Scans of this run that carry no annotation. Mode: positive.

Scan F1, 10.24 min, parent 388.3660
trace (up to 4%): [328.2983]
minor (4 to 15%): [297.3292]
major (15 to 50%): [91.0556 / 297.3415]
dominant (over 50%): [296.3331]

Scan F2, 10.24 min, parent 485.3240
minor (4 to 15%): [125.0960 / 93.0707 / 193.1263 / 202.9729 / 363.1848 / 209.1187 / 291.2424 / 122.0727 / 362.1372]
major (15 to 50%): [485.3309 / 291.2268 / 202.9596 / 147.0832 / 220.9713 / 359.2078 / 177.1327 / 121.0750]
dominant (over 50%): [89.0627 / 247.2042 / 133.0879 / 121.0673 / 165.0896]

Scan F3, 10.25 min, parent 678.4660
minor (4 to 15%): [89.0597 / 292.2379 / 235.1387 / 219.1232 / 359.2030 / 85.1026 / 239.1648 / 209.1170 / 221.1370 / 581.7058]
major (15 to 50%): [662.4623 / 335.2547 / 177.1135 / 661.4759 / 175.1012 / 131.0689 / 247.2091 / 87.0495 / 165.0904]
dominant (over 50%): [291.2316 / 133.0853 / 661.4493]

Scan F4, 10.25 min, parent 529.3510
trace (up to 4%): [366.1950 / 488.2332 / 207.1093 / 93.0697 / 149.1042 / 137.1040]
minor (4 to 15%): [209.1174 / 247.2209 / 121.0710 / 85.1039 / 177.1123 / 359.2055 / 133.0948 / 292.2363]
major (15 to 50%): [291.2326 / 133.0849 / 89.0596 / 165.0934 / 247.2050 / 366.1500 / 121.0640]
dominant (over 50%): [365.1456]

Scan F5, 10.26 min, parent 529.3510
trace (up to 4%): [163.1198 / 209.1149 / 91.0574 / 85.1005 / 87.0478 / 365.1918 / 371.1764]
minor (4 to 15%): [247.2134 / 247.2031 / 121.0661 / 366.1512 / 209.1293 / 121.0594 / 149.0991 / 488.2439 / 177.1167 / 292.2342]
major (15 to 50%): [291.2336 / 133.0877 / 165.0925 / 89.0610]
dominant (over 50%): [365.1475]

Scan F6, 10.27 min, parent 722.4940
minor (4 to 15%): [178.1172 / 579.3388 / 175.1002 / 292.2399 / 131.0710 / 335.2504 / 309.1870 / 255.1661 / 219.1251 / 89.0689 / 299.1973 / 175.0934]
major (15 to 50%): [706.4851 / 89.0607 / 705.4657 / 247.2095 / 335.2634 / 221.1374]
dominant (over 50%): [133.0886 / 291.2360 / 177.1173 / 705.4858]

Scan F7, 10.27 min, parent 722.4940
minor (4 to 15%): [175.0947 / 292.2383 / 175.1054 / 89.0683 / 279.1609 / 87.0453 / 579.3410 / 209.1291 / 299.1895 / 209.1177 / 255.1559]
major (15 to 50%): [706.4817 / 89.0592 / 221.1392 / 335.2636 / 247.2099 / 131.0677 / 706.5056]
dominant (over 50%): [133.0879 / 705.4786 / 291.2361 / 177.1137]

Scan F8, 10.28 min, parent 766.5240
trace (up to 4%): [309.1971 / 87.0451 / 247.2074 / 265.1631 / 255.1622 / 397.2491 / 424.4547 / 750.5354 / 705.5173]
minor (4 to 15%): [177.1132 / 291.2421 / 291.2289 / 175.0985 / 89.0606 / 131.0723 / 750.5040 / 335.2608 / 221.1367 / 235.1370]
major (15 to 50%): [749.5068 / 133.0865]
dominant (over 50%): [766.5336]

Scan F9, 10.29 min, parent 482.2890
major (15 to 50%): [272.1759 / 115.0778 / 134.0937 / 173.1266 / 177.1116 / 313.2003 / 78.0452 / 397.2194 / 163.1047 / 163.1536]
dominant (over 50%): [117.0937 / 465.3253 / 195.1492 / 376.3773 / 402.2781 / 89.0626 / 339.2278 / 451.2411 / 282.2549 / 230.0938 / 403.3184 / 90.0639]

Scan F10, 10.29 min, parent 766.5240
trace (up to 4%): [309.1920 / 273.2253 / 335.2491 / 317.2468 / 191.1061 / 211.1343]
minor (4 to 15%): [750.5036 / 177.1201 / 221.1414 / 177.1093 / 335.2656 / 750.5260 / 175.0958 / 265.1710 / 89.0639 / 247.2077 / 255.1598 / 89.0573]
major (15 to 50%): [749.5057 / 133.0875 / 291.2346]
dominant (over 50%): [766.5331]

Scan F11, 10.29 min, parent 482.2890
major (15 to 50%): [363.1819 / 225.1294 / 406.4456 / 451.2350 / 107.0953 / 197.0824 / 363.1697 / 465.3396 / 131.0868 / 442.0928 / 144.0738 / 207.1741 / 436.7127]
dominant (over 50%): [133.0860 / 407.2055 / 409.2285 / 89.0614]

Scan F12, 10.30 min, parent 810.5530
trace (up to 4%): [175.1017 / 309.1910 / 219.1246 / 793.5735 / 265.1635 / 221.1474 / 178.1261 / 175.0931 / 727.4818 / 221.1337 / 255.1547 / 177.1032 / 89.0606 / 117.1027 / 335.2562]
minor (4 to 15%): [794.5294 / 177.1144 / 794.5567 / 291.2300]
major (15 to 50%): [133.0863 / 793.5300]
dominant (over 50%): [810.5602]

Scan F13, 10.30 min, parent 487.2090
trace (up to 4%): [98.1011 / 142.9419 / 217.1330 / 367.3023 / 371.2468 / 109.0995 / 447.2394 / 470.2950]
minor (4 to 15%): [319.1347 / 367.2792]
dominant (over 50%): [365.1456]

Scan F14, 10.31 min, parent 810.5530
trace (up to 4%): [247.2097 / 175.1050 / 219.1241 / 255.1644 / 589.2930 / 219.1315 / 89.0654 / 131.0691 / 87.0477 / 729.3204 / 89.0604 / 265.1613 / 441.2934]
minor (4 to 15%): [291.2384 / 177.1131 / 133.0816 / 793.5559 / 133.0896 / 175.0967]
major (15 to 50%): [794.5444 / 793.5288]
dominant (over 50%): [810.5602]

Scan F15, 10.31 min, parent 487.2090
trace (up to 4%): [297.7915 / 405.2326 / 367.2929 / 215.1075 / 314.1436]
minor (4 to 15%): [367.2758 / 142.9368 / 407.2851]
dominant (over 50%): [365.1470]

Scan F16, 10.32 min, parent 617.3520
major (15 to 50%): [122.0666 / 423.3080 / 387.1426 / 147.0818 / 505.3726 / 441.7798 / 322.8253 / 127.1554 / 165.0924 / 419.2000 / 365.1977 / 599.3765 / 279.1156 / 291.2314 / 363.2849 / 487.2234 / 518.3572 / 89.0591 / 354.0782 / 117.9718]
dominant (over 50%): [133.0880 / 133.0954]

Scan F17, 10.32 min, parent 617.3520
major (15 to 50%): [89.0562 / 546.3340 / 165.0929 / 247.2067 / 256.1729 / 130.9634 / 203.1849 / 463.7641 / 134.0874 / 529.2495 / 100.1156 / 271.1595 / 583.2945 / 215.0481 / 416.0395]
dominant (over 50%): [487.2318 / 89.0633 / 153.1650 / 291.2397 / 600.4112 / 515.2133 / 133.0899]

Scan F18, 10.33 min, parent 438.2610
major (15 to 50%): [175.0775]
dominant (over 50%): [283.1667 / 145.1024 / 240.1162 / 342.2031 / 121.0649 / 157.1133 / 379.3945 / 371.1657 / 252.8194 / 90.0747 / 193.1977 / 207.1055 / 402.2590 / 356.1810 / 364.2853]

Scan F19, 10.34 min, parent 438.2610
major (15 to 50%): [393.2346 / 213.1657]
dominant (over 50%): [145.1043 / 397.1725 / 420.2641 / 397.2669 / 161.0665 / 381.1751 / 247.2095 / 397.2084 / 420.3128]

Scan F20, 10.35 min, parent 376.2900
major (15 to 50%): [124.0450 / 121.1052 / 346.1658 / 57.0712 / 143.0799 / 73.0289 / 196.1201 / 276.9368 / 218.1635 / 121.0966 / 193.0830 / 234.0634 / 240.9597 / 251.0186 / 307.2010 / 347.2739 / 190.1290]
dominant (over 50%): [302.1953 / 81.0682 / 215.0905 / 336.2403 / 122.9806]

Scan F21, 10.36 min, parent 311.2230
major (15 to 50%): [206.0477 / 239.0881 / 178.1734 / 196.0041 / 138.1351 / 142.1264 / 97.1023 / 96.0888 / 124.9941 / 158.1551 / 81.0700 / 173.0943 / 207.1750 / 112.0504 / 137.1335]
dominant (over 50%): [296.1670 / 164.1524 / 123.1136 / 95.0848 / 185.1212 / 237.1869 / 121.0999]

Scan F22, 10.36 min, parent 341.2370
major (15 to 50%): [239.1332 / 249.0795 / 292.0891 / 86.0566 / 161.0925 / 133.0981 / 184.1061 / 227.0923 / 284.2377 / 131.0885 / 137.0495 / 201.0193 / 212.0585 / 228.1808 / 289.1366 / 183.0769]
dominant (over 50%): [301.0804 / 239.1879 / 192.1023 / 111.1192 / 147.1201 / 131.0571]

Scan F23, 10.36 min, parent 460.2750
major (15 to 50%): [248.1714 / 419.3391 / 425.3206 / 121.0677 / 415.1882 / 85.1023 / 133.1000 / 137.0280 / 398.2839 / 133.0853 / 138.0719 / 267.1751 / 442.2979]
dominant (over 50%): [374.0241 / 83.0852 / 443.3308 / 161.1403 / 415.1402 / 246.2010 / 317.2021 / 194.1478 / 238.2579]

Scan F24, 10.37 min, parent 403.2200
major (15 to 50%): [109.1074 / 138.0977 / 263.0974 / 364.1217 / 167.0769 / 362.1927 / 362.2789 / 189.1622 / 121.0714 / 278.8051 / 117.0723 / 358.2920 / 122.1122 / 305.1788 / 195.1078 / 203.1066 / 304.1934 / 319.1910 / 357.2345]
dominant (over 50%): [206.0372 / 271.2077 / 358.3073]

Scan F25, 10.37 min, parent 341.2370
major (15 to 50%): [260.1223 / 297.7062 / 300.2282 / 323.2837 / 250.2599 / 91.0556 / 91.0256 / 300.2755 / 157.9740 / 218.8997 / 230.1612 / 173.0858 / 282.1438 / 325.2867 / 218.1280 / 83.0882 / 307.2132 / 121.1026]
dominant (over 50%): [301.0850 / 86.0631 / 301.0676 / 216.1503]

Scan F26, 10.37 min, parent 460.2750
major (15 to 50%): [314.2813 / 425.2859 / 333.2694 / 287.1479 / 355.1796 / 250.1923 / 133.0853 / 451.2371 / 413.2517 / 353.7897 / 98.0961 / 312.1687 / 349.2044 / 350.8502 / 360.0081 / 336.0756]
dominant (over 50%): [130.9750 / 173.1431 / 129.0691 / 93.0737 / 419.2792 / 204.1673]

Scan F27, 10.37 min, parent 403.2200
major (15 to 50%): [293.2131 / 281.1856 / 141.0461 / 233.1505 / 322.2229 / 290.2234 / 303.1904 / 333.1638 / 138.0941 / 235.1492 / 269.1796 / 317.2374 / 363.0151 / 161.0541 / 251.0537 / 161.1324]
dominant (over 50%): [363.1741 / 304.1964 / 173.1235 / 248.1454 / 203.1884 / 363.1920]

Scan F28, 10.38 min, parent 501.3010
major (15 to 50%): [483.3062 / 291.2210 / 193.1184 / 378.2172 / 292.2385 / 247.1952 / 219.1325 / 484.2928 / 107.0460 / 401.2628 / 291.2400 / 392.2326 / 260.9806 / 389.2347]
dominant (over 50%): [484.3249 / 379.1580 / 483.3204 / 133.0870 / 131.0363 / 411.2728 / 121.0695 / 401.1989]

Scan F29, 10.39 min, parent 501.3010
major (15 to 50%): [304.1044 / 379.1620 / 189.0274 / 291.2277 / 483.3133 / 461.3157 / 315.1800 / 371.2335 / 403.0712 / 411.2780 / 375.2178 / 460.3076 / 464.8051 / 177.1127 / 383.1944 / 279.1748 / 326.8516 / 461.3366 / 189.0952]
dominant (over 50%): [133.0883 / 379.1769 / 121.0655]

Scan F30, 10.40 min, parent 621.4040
major (15 to 50%): [297.2089 / 575.3038 / 121.0638 / 397.1870 / 502.0755 / 180.9042 / 237.0564 / 399.7607 / 493.3369 / 370.9053 / 523.0447 / 577.3635]
dominant (over 50%): [539.3127 / 541.2877 / 133.0932 / 247.2204 / 557.3859 / 438.2356 / 612.8590 / 253.1480 / 280.8597 / 527.2717]

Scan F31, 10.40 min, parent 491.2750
major (15 to 50%): [410.1766 / 125.9885 / 451.1877 / 460.2736 / 445.2539 / 433.2867 / 409.2566 / 456.2621 / 475.0160 / 216.1270 / 357.7591 / 463.5552 / 446.3120 / 431.2703 / 95.0825 / 251.0451 / 280.1938 / 446.2490 / 255.1960]
dominant (over 50%): [451.3073 / 409.1359 / 410.1269]

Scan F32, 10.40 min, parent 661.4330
major (15 to 50%): [535.3116 / 277.9237 / 429.2975 / 469.7861 / 413.1684 / 590.2979 / 292.2275 / 505.1880 / 630.5746 / 647.2961 / 548.3160 / 579.0850 / 163.1140 / 201.1104]
dominant (over 50%): [71.0901 / 89.0635 / 337.0614 / 517.2184 / 642.3586 / 103.0461 / 133.0847 / 146.0981]

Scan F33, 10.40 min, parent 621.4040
dominant (over 50%): [311.2522 / 363.2552 / 551.3231 / 286.0697 / 349.3080 / 438.3483 / 513.3043 / 559.3772 / 352.0848 / 452.2231 / 559.3503 / 585.4082 / 123.0824 / 492.9593 / 507.9211 / 577.3376 / 144.0754 / 431.3685 / 448.2350 / 498.3487 / 522.3591 / 578.4368]

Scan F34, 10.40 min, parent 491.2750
major (15 to 50%): [171.0685 / 186.0175 / 209.1329 / 254.1109 / 372.2128 / 456.2697 / 67.0182 / 139.0550 / 434.2964]
dominant (over 50%): [471.1779 / 433.2874 / 269.0640 / 455.3235 / 410.4031 / 300.1676 / 371.1974 / 296.1889 / 445.2627 / 190.1346 / 293.0607 / 463.7830 / 135.0920]

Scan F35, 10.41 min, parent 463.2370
major (15 to 50%): [189.0529 / 445.3207 / 337.1656 / 332.1726 / 58.0395 / 446.1990 / 420.3706 / 319.2378 / 371.2968 / 320.7289 / 423.2885 / 112.9600 / 445.2259 / 121.0654 / 331.0403 / 181.1404 / 416.4022 / 177.1615 / 185.1270 / 257.1584]
dominant (over 50%): [291.2734 / 401.3392]

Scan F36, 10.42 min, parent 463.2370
major (15 to 50%): [143.0657 / 371.0371 / 401.3303 / 296.1094 / 134.9866 / 282.2550 / 293.2490 / 366.4077 / 403.3307 / 423.1474 / 243.1273 / 272.1380 / 295.1770 / 383.1604 / 93.0714]
dominant (over 50%): [402.3433 / 401.3434 / 337.1822 / 446.3381 / 417.3197 / 193.1252 / 139.0819]

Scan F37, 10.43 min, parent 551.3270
dominant (over 50%): [266.1833 / 434.2459 / 530.7804 / 424.7686 / 508.3138 / 470.2140]

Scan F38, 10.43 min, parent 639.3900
major (15 to 50%): [599.2148 / 95.0627 / 558.2442 / 473.2458 / 579.8005]
dominant (over 50%): [558.2878 / 595.8733]

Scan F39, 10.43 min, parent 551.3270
major (15 to 50%): [313.1189 / 295.0692 / 343.0854 / 395.7370 / 194.1562 / 493.2688]
dominant (over 50%): [510.6635 / 425.2321 / 385.1765]

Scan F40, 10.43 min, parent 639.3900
dominant (over 50%): [558.2662 / 297.2600 / 537.6585 / 261.1421 / 597.3405 / 473.2570]

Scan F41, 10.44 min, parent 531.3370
dominant (over 50%): [409.1265 / 409.1427]

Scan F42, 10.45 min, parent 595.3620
major (15 to 50%): [267.1399 / 576.3593 / 105.0688 / 514.2720 / 555.1207]
dominant (over 50%): [578.3287 / 95.0834 / 367.2126 / 332.1733 / 312.1242 / 519.4116 / 321.1389 / 248.0807 / 397.1855 / 452.1884 / 577.3540]

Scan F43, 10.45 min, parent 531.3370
dominant (over 50%): [473.3508 / 409.1390 / 247.1811]

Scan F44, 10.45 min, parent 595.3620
major (15 to 50%): [349.1580 / 345.2104 / 555.3292 / 140.0689 / 273.0974 / 378.3010 / 541.9440 / 125.0943 / 167.0134 / 327.0023 / 463.2166 / 497.2473 / 524.3497 / 163.1498 / 220.1686 / 404.3327 / 481.7608]
dominant (over 50%): [237.1433 / 499.3703 / 508.3243 / 555.2958 / 578.4237]

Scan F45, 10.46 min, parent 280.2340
minor (4 to 15%): [97.1007 / 69.0699 / 175.1506]
major (15 to 50%): [202.0533 / 81.0704 / 109.1022 / 105.0707 / 119.0846 / 133.1003 / 201.0520 / 147.1187 / 123.1172 / 93.0689 / 91.0559 / 135.1174 / 107.0833 / 79.0533 / 93.0764 / 83.0870 / 121.0989 / 121.1074]
dominant (over 50%): [95.0859]

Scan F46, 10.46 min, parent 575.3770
trace (up to 4%): [517.3699 / 518.3920 / 438.2603 / 307.1835]
dominant (over 50%): [575.3768]

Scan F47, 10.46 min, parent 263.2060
minor (4 to 15%): [249.0599]
major (15 to 50%): [121.1018 / 109.1126 / 208.1158 / 67.0559 / 79.0539 / 109.1045 / 248.1478 / 109.0972 / 133.1005 / 249.1484 / 207.0986 / 77.0369 / 235.1346 / 99.0816 / 175.1526 / 136.9354 / 67.0520]
dominant (over 50%): [81.0701 / 207.1083 / 95.0869 / 81.0751]

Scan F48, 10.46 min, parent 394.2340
trace (up to 4%): [201.0977 / 311.9444 / 353.2052 / 312.1714 / 143.0820 / 183.1279 / 149.1396 / 205.0914 / 254.2088 / 146.1148]
minor (4 to 15%): [241.1984 / 313.1971 / 197.1367 / 199.1553 / 284.2106 / 240.1857 / 284.1980 / 89.0646 / 377.3261 / 366.2996]
dominant (over 50%): [312.1985 / 239.1817]

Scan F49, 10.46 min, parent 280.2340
minor (4 to 15%): [105.0737 / 245.2316 / 97.1027 / 105.0689 / 91.0537]
major (15 to 50%): [119.0883 / 109.1022 / 133.1012 / 202.0519 / 83.0855 / 147.1170 / 93.0708 / 123.1196 / 201.0478 / 161.1313 / 107.0838 / 135.1197 / 67.0540 / 121.1029 / 69.0716]
dominant (over 50%): [95.0857 / 81.0698]

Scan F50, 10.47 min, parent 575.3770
trace (up to 4%): [535.3409 / 535.3123 / 455.2530]
dominant (over 50%): [575.3834]

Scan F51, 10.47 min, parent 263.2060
minor (4 to 15%): [119.0888 / 79.0588 / 123.1153 / 109.0716 / 218.2626]
major (15 to 50%): [93.0690 / 67.0584 / 109.0999 / 107.0915 / 105.0704 / 147.1199 / 77.0401 / 109.1062 / 91.0533 / 121.1058 / 161.1359 / 95.0801 / 121.0999 / 133.1009]
dominant (over 50%): [95.0880 / 81.0733 / 207.1053]

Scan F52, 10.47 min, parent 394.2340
trace (up to 4%): [311.3639 / 354.1687 / 241.2024 / 328.9087 / 366.2896 / 251.1754 / 199.1400 / 199.1580]
minor (4 to 15%): [313.1981 / 185.1386 / 290.7409 / 284.2044 / 313.2098 / 169.1050 / 225.1271 / 241.1927 / 367.2788 / 284.2177 / 239.1970]
major (15 to 50%): [239.1790 / 197.1353]
dominant (over 50%): [312.1990]

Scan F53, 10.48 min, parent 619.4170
dominant (over 50%): [342.2709 / 341.2823 / 561.4008]

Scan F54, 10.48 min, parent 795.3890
trace (up to 4%): [676.3661 / 706.5439 / 736.5056 / 519.7341 / 409.0426 / 667.2654 / 310.2608 / 510.9379 / 373.2987 / 549.3702 / 178.0286 / 566.1607 / 734.2822 / 225.1149 / 599.4056 / 611.8653 / 622.2027 / 413.9868 / 468.1453 / 595.2293 / 73.0649]
dominant (over 50%): [795.3944]

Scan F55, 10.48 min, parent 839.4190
trace (up to 4%): [780.4123 / 669.9636 / 803.9504 / 542.3065 / 579.6558 / 823.2124 / 659.9951 / 156.0892 / 375.2395 / 539.3057 / 210.1274 / 784.1192 / 650.4151 / 132.1193 / 423.3107 / 461.3483 / 386.1142 / 794.7909 / 234.0595 / 582.2817 / 614.2258]
dominant (over 50%): [839.4207]

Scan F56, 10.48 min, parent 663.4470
dominant (over 50%): [408.0468 / 495.1612 / 622.1227 / 469.7796]

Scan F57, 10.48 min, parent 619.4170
dominant (over 50%): [341.2675 / 561.3986 / 341.2867]

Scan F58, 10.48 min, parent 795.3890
trace (up to 4%): [777.4396 / 736.5757 / 753.4022 / 739.9819 / 544.9427 / 425.3784 / 332.8753 / 632.3411 / 695.4628 / 85.0316 / 393.2022 / 533.3458 / 781.4579 / 159.0309 / 267.0065 / 408.3564 / 653.4725 / 779.2006 / 172.1011 / 261.2238 / 706.8547]
dominant (over 50%): [795.3944]

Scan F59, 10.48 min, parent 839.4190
trace (up to 4%): [834.1846 / 798.9906 / 494.8053 / 221.1846 / 823.6796 / 629.9765 / 619.2111 / 455.1761 / 771.5051 / 265.2589 / 790.4398 / 562.4106 / 770.4434 / 822.4308 / 539.2413 / 677.3791 / 734.1918 / 817.7958 / 241.1057 / 483.2724]
minor (4 to 15%): [291.2401]
dominant (over 50%): [839.4259]

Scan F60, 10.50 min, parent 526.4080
minor (4 to 15%): [509.4042 / 134.0896 / 57.0697 / 85.1045 / 89.0593 / 328.1974 / 468.2723 / 265.1710 / 446.2955 / 485.3461 / 117.0872 / 89.0541 / 344.2396 / 239.1534 / 206.0912 / 485.3768 / 491.2411]
major (15 to 50%): [177.1131 / 89.0654 / 327.2005 / 485.3206]
dominant (over 50%): [133.0874]

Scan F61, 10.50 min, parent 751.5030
major (15 to 50%): [123.1219 / 686.4496 / 343.1044 / 681.8532 / 699.3016 / 315.1549]
dominant (over 50%): [403.1285 / 406.4693 / 542.2970 / 325.9468 / 444.6989 / 734.0181 / 559.1937 / 403.1588 / 550.2377]

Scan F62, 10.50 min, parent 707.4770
dominant (over 50%): [610.0305 / 546.2462 / 213.1449]

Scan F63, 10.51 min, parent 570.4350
minor (4 to 15%): [89.0653 / 127.1531 / 177.1048 / 553.4374 / 221.1325 / 315.2913 / 509.4148 / 99.1181 / 85.1051 / 553.1613 / 525.3095 / 525.2658 / 85.0969 / 357.2260 / 210.0968 / 210.1134 / 367.2111 / 195.1290]
major (15 to 50%): [371.2263 / 89.0577]
dominant (over 50%): [133.0880 / 177.1140]

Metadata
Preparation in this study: Root exudates analyzed by UPLC coupled to Xevo G2-XS Q-TOF mass spectrometer in fast DDA mode.
Sample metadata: run type: pooled QC
Project: CoverCrop RootExudates LCMS/MS DDA
